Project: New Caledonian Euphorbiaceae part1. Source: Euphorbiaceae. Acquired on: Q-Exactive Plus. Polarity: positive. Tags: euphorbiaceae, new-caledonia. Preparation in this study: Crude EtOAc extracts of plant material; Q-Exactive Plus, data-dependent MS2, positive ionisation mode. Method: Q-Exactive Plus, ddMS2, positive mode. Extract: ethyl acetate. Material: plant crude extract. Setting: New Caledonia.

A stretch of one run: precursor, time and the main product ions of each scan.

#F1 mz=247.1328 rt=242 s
{"masses": [211.112,169.101,183.117,201.164,247.133,187.112,229.122,145.101,212.115,171.080,159.117,170.104,107.086,95.086,119.086,229.157,191.107,105.070,133.101,193.101,81.070,189.091,184.120,131.085,187.148,109.101,196.088,93.070,211.147,123.081,121.101,147.117,173.132,139.075,230.126,159.080],
 "heights": [100,68,33,21,19,17,16,15,13,12,9,8,6,6,5,5,5,4,4,4,4,4,4,4,4,4,4,3,3,3,3,3,3,3,3,2]}

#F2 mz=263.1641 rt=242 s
{"masses": [245.153,175.148,107.086,217.158,185.132,95.086,119.086,199.148,99.044,263.165,157.101,133.101,93.070,121.101,179.070,105.070,147.117,135.117,185.096,145.101,173.132,159.117,109.101,203.143,81.070,221.153,143.085,246.157,161.133,227.143,217.124,79.055,69.070,64.058,161.096,149.133],
 "heights": [100,87,63,60,56,46,46,44,43,34,32,30,28,26,26,25,25,25,24,21,20,19,18,18,17,17,16,15,15,14,14,14,13,12,12,12]}

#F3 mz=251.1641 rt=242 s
{"masses": [149.096,191.143,205.159,145.101,147.117,187.148,131.086,105.070,173.132,107.086,95.086,181.122,191.107,81.070,233.154,173.096,133.101,175.112,121.101,107.049,99.044,177.164,163.112,215.143,93.070,163.148,109.102,69.070,135.080,121.065,147.080,97.065,119.086,189.127,64.012,109.065],
 "heights": [100,88,71,68,67,60,51,49,48,44,43,42,40,38,33,33,32,28,26,25,25,23,23,22,21,21,19,19,18,17,17,17,15,15,15,14]}

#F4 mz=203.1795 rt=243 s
{"masses": [203.179,147.117,95.086,133.101,119.086,105.070,109.101,81.070,107.086,161.132,121.101,93.070,69.070,175.148,148.120,123.117,161.096,91.055,67.055,160.125,83.086,135.117,157.101,145.101,55.055,96.089,110.105,134.104,159.117,120.089,131.085,162.136,57.071,185.132,146.105,106.074],
 "heights": [100,89,45,35,34,33,33,25,24,23,20,10,9,9,8,8,6,5,5,4,4,4,4,4,3,3,3,3,3,3,2,2,2,2,2,2]}

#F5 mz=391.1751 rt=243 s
{"masses": [187.112,233.117,159.117,139.075,295.133,219.138,215.107,267.138,161.096,79.055,107.049,249.127,205.123,119.086,277.122,125.060,251.125,81.070,239.142,105.070,145.101,189.128,313.142,149.023,221.132,131.085,199.111,171.117,119.049,163.075,145.065,159.080,95.086,234.121,153.054,147.080],
 "heights": [100,82,53,50,37,30,26,22,22,21,18,15,14,14,12,12,12,12,11,10,9,9,9,9,9,8,8,8,7,7,7,6,6,6,6,6]}

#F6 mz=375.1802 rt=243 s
{"masses": [187.112,159.117,79.055,139.075,199.112,105.070,219.137,217.122,279.138,157.101,171.117,107.086,93.034,119.086,107.049,161.096,188.115,131.086,145.101,125.060,95.086,81.034,215.106,121.065,93.070,147.080,233.135,185.132,121.101,169.101,173.097,175.113,201.127,213.127,251.142,223.147],
 "heights": [100,61,37,34,33,29,28,28,26,25,25,24,24,23,22,22,21,21,20,20,20,20,19,19,19,18,18,18,17,17,16,16,16,15,15,15]}

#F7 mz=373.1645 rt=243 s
{"masses": [173.096,187.112,201.091,161.096,267.138,81.034,295.133,239.143,199.112,159.117,249.127,121.065,157.101,145.101,131.086,233.116,277.122,159.080,219.100,95.050,185.096,221.132,93.070,313.142,105.070,189.127,125.023,171.117,187.075,209.096,147.080,119.086,227.107,247.096,79.055,153.055],
 "heights": [100,88,71,67,66,57,55,48,47,46,45,44,39,39,28,25,25,25,24,24,23,23,22,21,21,20,19,18,18,18,18,17,17,17,17,16]}

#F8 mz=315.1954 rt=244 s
{"masses": [125.060,81.034,315.195,107.086,271.167,269.190,81.070,297.185,95.050,119.086,95.086,121.101,97.065,133.101,175.148,93.070,145.101,79.055,161.096,105.070,109.102,171.117,149.096,159.117,147.117,251.180,123.081,137.096,147.080,69.070,173.133,131.086,91.055,175.112,135.117,195.117],
 "heights": [100,65,63,50,47,41,41,37,34,33,33,32,30,29,29,29,29,28,27,26,24,24,22,22,22,21,20,19,17,17,16,16,16,15,15,15]}

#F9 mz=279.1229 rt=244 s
{"masses": [201.091,247.097,173.096,233.117,219.102,145.101,157.101,159.081,191.107,205.086,183.081,202.094,131.086,177.091,248.100,174.100,175.112,229.086,149.060,93.070,107.086,155.085,105.070,261.111,119.086,133.101,153.054,149.096,149.023,81.070,205.121,163.112,234.121,185.096,189.128,161.096],
 "heights": [100,74,70,38,33,30,20,16,15,11,11,10,10,9,8,8,8,6,6,6,5,5,5,5,5,4,4,4,4,4,4,4,4,4,3,3]}

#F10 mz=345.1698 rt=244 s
{"masses": [189.127,161.133,171.117,239.143,281.154,119.086,173.133,207.138,105.070,217.123,95.013,345.169,282.158,285.149,313.144,235.131,197.132,107.086,211.148,147.117,299.164,145.101,131.086,81.071,199.111,197.096,157.102,271.097,95.086,267.139,257.153,243.102,185.097,159.117,327.159,187.112],
 "heights": [100,88,84,67,66,31,27,27,24,22,22,21,20,20,19,18,18,17,17,16,16,15,14,14,13,13,13,12,12,12,12,12,11,11,11,11]}

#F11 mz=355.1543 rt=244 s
{"masses": [295.133,249.127,121.065,121.029,323.128,277.122,267.138,187.075,81.034,355.152,253.122,227.107,149.060,221.132,235.112,199.112,185.096,93.070,167.070,211.111,239.143,159.081,209.096,305.118,147.081,213.091,296.137,225.127,175.076,197.096,225.091,250.132,181.101,131.085,69.034,255.102],
 "heights": [100,93,88,78,60,51,49,49,45,31,30,28,25,25,22,21,20,20,19,19,17,17,17,17,16,16,15,14,13,13,13,13,13,12,12,12]}

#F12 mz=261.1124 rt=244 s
{"masses": [201.091,145.101,173.096,159.080,131.086,183.080,155.085,229.086,202.094,174.099,145.065,119.086,146.104,187.075,159.044,93.070,117.070,215.179,185.096,205.122,105.070,261.110,219.101,191.107,158.073,157.101,233.117,129.070,81.070,215.106,156.093,211.075,153.055,103.054,201.056,143.086],
 "heights": [100,93,88,19,19,17,13,13,11,10,10,9,9,8,7,7,6,6,6,5,5,5,5,5,5,4,4,4,4,4,4,4,4,4,4,3]}

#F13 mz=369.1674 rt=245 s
{"masses": [325.177,369.167,326.181,341.174],
 "heights": [100,81,14,1]}

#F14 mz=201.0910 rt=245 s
{"masses": [145.101,201.091,173.096,119.086,105.070,131.086,117.070,130.078,155.085,159.117,158.072,183.080,159.080,145.065,146.104,91.055,143.086,186.067,56.965,174.099,133.101,129.070,142.078,173.131,133.065,81.070,157.102,144.057,95.086,120.089,107.086,93.070,128.062,131.049,103.055,173.060],
 "heights": [100,74,50,30,18,17,17,15,12,11,11,10,10,9,9,7,7,6,5,5,4,4,3,3,3,3,2,2,2,2,2,2,2,2,2,2]}

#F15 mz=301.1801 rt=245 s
{"masses": [237.164,255.174,121.065,181.101,211.148,209.133,301.180,155.086,183.117,187.148,283.170,169.101,197.132,239.180,145.101,199.112,238.167,171.117,195.117,227.179,213.164,157.101,185.132,256.179,199.076,107.086,173.132,133.102,95.086,241.123,105.070,147.117,159.117,131.086,257.154,119.086],
 "heights": [100,68,53,49,28,26,26,25,25,24,23,21,20,17,17,16,14,14,14,13,13,11,11,11,10,10,10,10,10,10,9,9,9,8,8,7]}

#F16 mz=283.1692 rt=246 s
{"masses": [255.174,283.169,237.164,241.122,195.117,181.101,169.101,211.148,256.178,197.132,145.101,199.075,183.117,173.133,157.101,105.070,227.107,155.086,209.132,265.158,131.086,171.117,199.112,185.133,93.070,237.129,239.179,223.112,227.180,213.091,255.139,209.096,111.045,238.167,213.128,223.147],
 "heights": [100,43,43,24,17,15,13,13,13,12,11,11,11,10,10,10,9,9,9,8,8,7,7,6,6,6,6,6,6,5,5,5,5,5,5,5]}

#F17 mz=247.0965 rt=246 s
{"masses": [201.091,247.096,173.096,159.080,145.101,219.102,131.086,183.081,157.101,202.094,205.086,155.086,185.096,201.164,143.086,229.158,177.091,229.086,105.070,133.101,161.096,107.086,119.086,187.111,95.086,121.101,191.106,175.112,211.112,205.121,187.076,174.100,142.077,163.075,159.116,169.101],
 "heights": [100,79,41,25,25,19,18,16,15,13,13,12,11,10,9,8,8,8,7,6,6,6,5,5,5,5,5,5,5,4,4,4,4,4,4,4]}

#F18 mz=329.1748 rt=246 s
{"masses": [125.060,201.127,95.013,329.175,173.132,81.070,219.138,95.086,183.117,109.101,79.055,163.075,131.086,311.164,202.131,109.065,105.070,97.065,177.091,107.086,137.060,145.101,126.063,119.086,133.101,93.070,107.049,111.044,159.081,293.155,171.117,151.075,81.034,265.159,243.138,197.133],
 "heights": [100,71,52,43,41,31,25,21,14,13,12,10,9,8,8,8,8,7,7,6,6,6,6,5,5,5,5,5,5,4,4,4,4,3,3,3]}

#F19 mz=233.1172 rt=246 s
{"masses": [145.101,173.096,201.091,131.086,159.044,146.104,119.086,233.117,205.122,117.070,159.080,174.100,93.070,183.080,155.085,202.095,105.070,64.067,159.117,103.055,145.065,191.106,153.055,81.070,158.072,187.112,163.075,191.143,177.127,133.101,143.085,219.102,125.060,130.078,131.049,91.055],
 "heights": [100,76,48,14,10,9,9,8,8,7,7,7,7,7,6,6,5,5,5,5,4,4,4,3,3,3,3,3,3,3,3,3,2,2,2,2]}

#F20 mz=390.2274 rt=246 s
{"masses": [390.228,84.045,105.070,125.060,145.101,149.023,285.185,139.075,119.086,187.112,153.091,97.029,60.045,81.070,159.117,95.086,111.044,131.085,133.101,267.175,107.086,93.070,157.101,233.117,173.133,225.163,171.116,243.174,219.138,185.132,183.117,143.086,147.117,161.096,109.102,169.101],
 "heights": [100,96,63,48,39,35,35,33,29,28,25,25,24,22,22,21,21,21,19,16,16,15,15,15,15,14,14,14,14,14,13,13,12,12,12,12]}

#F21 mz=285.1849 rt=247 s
{"masses": [105.070,119.086,285.185,145.101,183.117,133.101,95.086,239.179,106.073,131.086,169.101,157.101,267.174,111.044,107.086,97.029,197.133,225.163,93.070,171.117,257.190,81.070,185.132,159.117,147.117,109.101,227.143,187.148,121.101,199.148,229.122,173.132,139.075,69.070,211.112,155.085],
 "heights": [100,20,12,9,8,7,7,7,7,6,6,5,5,5,5,5,5,5,5,5,5,4,4,4,4,4,4,4,3,3,3,3,3,3,3,3]}

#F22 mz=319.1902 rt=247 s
{"masses": [105.070,145.101,119.086,121.065,131.085,81.070,107.086,93.070,95.086,63.977,147.116,195.117,121.101,157.101,171.117,133.101,181.100,173.132,237.164,123.081,283.169,147.080,241.158,169.101,143.085,109.101,159.116,183.117,173.096,161.096,199.112,155.085,135.080,223.148,106.073,185.096],
 "heights": [100,45,23,20,20,17,16,15,15,14,12,12,11,11,10,10,10,9,9,9,8,8,8,8,8,7,7,7,6,6,6,6,6,6,6,6]}

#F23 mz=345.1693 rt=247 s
{"masses": [171.117,189.128,125.060,281.154,217.122,235.131,159.117,95.013,187.112,161.133,105.070,119.086,233.117,205.123,81.034,199.112,81.070,93.070,253.159,107.086,145.101,299.164,215.108,133.102,131.086,239.144,121.065,175.112,111.044,95.086,143.086,157.101,300.233,271.169,327.160,263.144],
 "heights": [100,54,38,37,33,33,26,25,24,22,22,22,20,19,19,18,18,18,17,16,16,16,15,15,14,14,14,13,13,12,12,11,11,11,11,10]}

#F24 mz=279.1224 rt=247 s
{"masses": [201.091,247.097,173.096,233.117,145.101,219.101,157.101,191.107,159.081,183.080,131.086,149.024,205.086,93.070,81.070,177.091,202.095,105.070,248.100,174.101,175.112,229.086,107.086,205.123,95.086,149.060,149.096,261.112,163.112,121.101,135.117,161.096,119.086,155.085,234.120,143.085],
 "heights": [100,77,74,35,33,30,23,17,17,12,12,11,11,10,10,10,9,9,8,8,8,8,7,6,6,6,6,5,5,5,5,5,5,3,3,3]}

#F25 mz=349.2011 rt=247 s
{"masses": [107.086,95.086,81.070,93.070,121.102,105.070,79.055,119.086,135.117,125.060,133.101,145.101,159.117,147.117,109.065,349.198,109.102,131.086,173.133,285.184,183.117,67.055,111.044,113.060,189.164,161.133,149.132,161.096,187.148,97.065,69.070,135.080,123.081,169.101,173.096,85.065],
 "heights": [100,58,57,45,40,33,29,27,27,25,24,20,19,19,19,19,19,18,17,15,15,15,14,14,12,12,12,11,11,11,11,11,10,10,10,10]}

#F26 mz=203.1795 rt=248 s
{"masses": [203.179,147.117,95.086,133.101,109.101,119.086,105.070,81.070,107.086,161.132,121.101,69.070,93.070,123.117,175.148,148.120,91.055,67.055,145.101,83.086,157.101,160.124,161.096,147.080,135.117,159.117,146.104,55.055,134.104,131.086,57.071,185.132,143.086,120.089,106.074,108.089],
 "heights": [100,75,50,39,37,36,33,32,30,25,19,12,11,10,10,7,6,6,6,5,5,5,5,4,4,4,4,4,3,3,3,3,3,3,3,2]}

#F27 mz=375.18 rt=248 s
{"masses": [199.112,217.122,79.055,125.060,139.075,279.138,171.117,107.049,93.034,261.127,213.127,109.102,183.117,201.128,145.101,105.070,131.085,143.086,159.080,107.086,119.086,121.065,307.134,233.133,157.101,185.133,173.132,251.143,81.070,173.096,297.148,159.117,187.112,169.101,211.112,93.070],
 "heights": [100,81,57,57,54,52,51,43,43,40,34,33,33,32,32,31,31,30,30,30,29,28,27,27,27,27,25,25,25,24,24,24,23,23,22,22]}

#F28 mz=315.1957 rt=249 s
{"masses": [125.060,97.065,107.086,81.034,315.195,95.050,297.185,121.101,93.070,95.086,81.070,269.190,145.101,79.055,161.096,119.086,133.101,159.117,147.117,105.070,187.148,137.096,137.060,109.101,131.086,69.071,135.117,149.096,123.080,171.117,175.148,279.174,203.143,157.101,67.055,221.153],
 "heights": [100,72,57,54,45,42,38,37,36,36,35,31,30,24,24,24,22,20,19,18,17,17,16,16,16,16,16,16,15,15,14,14,14,13,13,12]}

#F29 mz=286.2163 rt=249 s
{"masses": [121.101,105.070,138.091,96.045,152.107,286.216,135.117,107.086,95.086,109.101,93.070,124.076,204.138,119.086,190.122,149.132,178.122,192.138,216.138,110.060,230.154,133.101,81.070,147.117,69.070,82.029,106.073,145.101,203.179,164.107,64.018,159.117,166.123,55.055,267.175,180.138],
 "heights": [100,99,96,86,73,71,61,51,49,41,35,33,32,29,28,26,24,23,22,22,22,22,21,21,19,19,14,14,13,13,12,11,10,10,9,9]}

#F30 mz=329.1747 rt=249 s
{"masses": [125.060,201.127,95.013,329.174,173.132,81.070,219.138,95.086,183.117,131.086,163.075,107.086,109.101,79.055,105.070,109.065,93.070,97.065,202.130,119.086,151.075,265.159,177.091,133.101,311.164,293.154,145.101,137.060,107.049,111.044,149.059,121.065,283.169,126.063,95.049,133.065],
 "heights": [100,75,52,44,44,30,25,22,14,14,11,11,11,11,10,10,8,7,7,7,7,7,7,7,7,7,6,6,5,5,5,5,5,4,4,4]}

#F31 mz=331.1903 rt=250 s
{"masses": [105.070,107.086,95.086,119.086,93.070,121.101,81.070,145.101,133.101,79.055,147.117,131.086,183.117,109.101,135.117,169.101,106.073,189.164,91.055,67.055,108.089,159.117,157.101,69.070,143.085,197.132,149.132,173.133,239.179,171.117,137.060,155.085,133.065,197.096,109.065,120.089],
 "heights": [100,96,54,46,46,42,35,33,33,30,23,22,20,20,18,17,17,15,15,14,14,13,13,12,11,11,11,11,11,10,10,9,9,9,9,8]}

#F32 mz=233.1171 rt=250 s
{"masses": [119.086,159.117,145.101,173.096,187.112,201.091,131.086,233.116,215.107,169.101,105.070,117.070,143.085,191.143,205.122,173.132,160.120,133.101,95.086,91.055,157.101,81.070,121.101,215.143,93.070,146.104,191.106,107.086,175.112,120.089,159.081,145.065,187.148,171.117,147.117,186.135],
 "heights": [100,90,77,43,34,26,26,19,18,18,17,16,15,14,14,13,12,12,11,10,10,10,10,9,9,9,9,9,9,8,8,8,8,7,6,6]}

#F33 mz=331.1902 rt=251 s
{"masses": [105.070,107.086,95.086,119.086,121.101,93.070,133.101,81.070,145.101,147.117,189.164,109.101,131.085,79.055,159.117,183.117,135.117,197.133,239.179,67.055,149.132,173.132,157.101,169.100,69.070,91.055,143.086,171.117,175.148,55.055,109.065,83.086,161.132,267.174,151.075,137.059],
 "heights": [100,96,55,54,50,46,43,40,39,31,24,24,22,22,21,19,15,13,13,13,12,12,12,12,11,11,11,10,10,10,10,9,9,8,8,8]}

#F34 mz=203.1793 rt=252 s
{"masses": [147.117,203.179,81.070,95.086,121.101,109.101,105.070,119.086,133.101,161.132,107.086,135.117,93.070,69.070,157.101,123.117,148.120,175.148,67.055,83.086,91.055,55.055,117.070,159.117,122.104,145.101,160.124,185.096,64.888,162.136,82.074,106.074,110.105,57.070,97.102,96.089],
 "heights": [100,95,66,46,46,41,37,36,35,28,26,12,11,11,9,9,8,8,6,6,5,5,4,4,4,4,4,4,3,3,3,2,2,2,2,2]}

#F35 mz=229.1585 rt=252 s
{"masses": [229.159,155.085,173.096,211.148,183.117,169.101,145.101,131.085,173.132,105.070,171.117,196.125,143.085,159.117,157.101,185.132,211.114,156.089,81.070,187.148,212.151,187.112,170.104,119.086,184.120,174.100,159.081,69.070,133.101,93.070,129.070,107.086,201.164,85.065,95.086,201.127],
 "heights": [100,22,17,14,14,13,7,5,5,4,4,4,4,3,3,3,2,2,2,2,2,2,2,2,1,1,1,1,1,1,1,1,1,1,1,1]}

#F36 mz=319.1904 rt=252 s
{"masses": [105.070,255.174,169.101,211.148,145.101,237.164,173.132,131.086,147.117,119.086,93.070,171.117,64.047,95.086,157.101,107.086,133.101,81.070,121.101,227.179,161.096,195.117,121.065,155.085,187.148,181.101,135.080,256.177,199.111,143.086,109.065,109.101,111.044,159.117,213.163,199.148],
 "heights": [100,56,45,43,36,34,31,29,23,23,23,22,22,21,20,19,17,16,16,15,14,14,14,13,13,12,11,10,10,9,9,9,9,9,8,8]}

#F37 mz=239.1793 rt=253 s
{"masses": [239.179,197.132,183.117,169.101,155.085,95.086,145.101,157.101,198.136,211.148,69.070,131.085,105.070,184.120,171.117,143.085,81.070,210.140,224.156,159.117,121.101,109.101,170.104,119.086,107.086,93.070,147.117,196.123,168.093,182.108,55.055,133.101,195.116,83.086,67.055,209.132],
 "heights": [100,53,45,25,11,10,10,9,7,7,7,7,6,6,6,5,4,4,3,3,3,3,3,3,3,3,2,2,2,2,2,2,2,1,1,1]}

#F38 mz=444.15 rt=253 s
{"masses": [326.096,341.119,359.130,327.099,257.062,313.126,275.072,377.140,146.081,259.078,342.122,360.133,298.102,281.099,114.091,259.042,201.128,283.115,311.108,331.137,227.051,293.099,341.159,171.117,255.046,244.019,277.089,279.082,358.134,199.148,231.010],
 "heights": [100,30,25,16,11,7,7,6,6,4,4,4,4,4,3,3,3,2,2,2,2,1,1,1,1,1,1,1,1,1,1]}

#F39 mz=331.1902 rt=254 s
{"masses": [107.086,105.070,121.101,119.086,95.086,93.070,145.101,133.101,81.070,189.164,147.117,109.102,79.055,131.086,183.117,135.117,239.179,67.055,157.101,149.133,159.117,197.132,169.102,173.132,91.055,143.086,83.086,109.065,137.060,171.117,69.071,175.148,161.132,151.075,133.065,215.106],
 "heights": [100,97,57,55,52,46,43,40,36,31,30,27,23,23,19,19,15,14,14,14,14,13,13,13,13,13,12,12,11,10,10,9,9,9,8,8]}

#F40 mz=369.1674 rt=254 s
{"masses": [325.178,369.168,326.181,307.167,105.070],
 "heights": [100,19,16,2,1]}
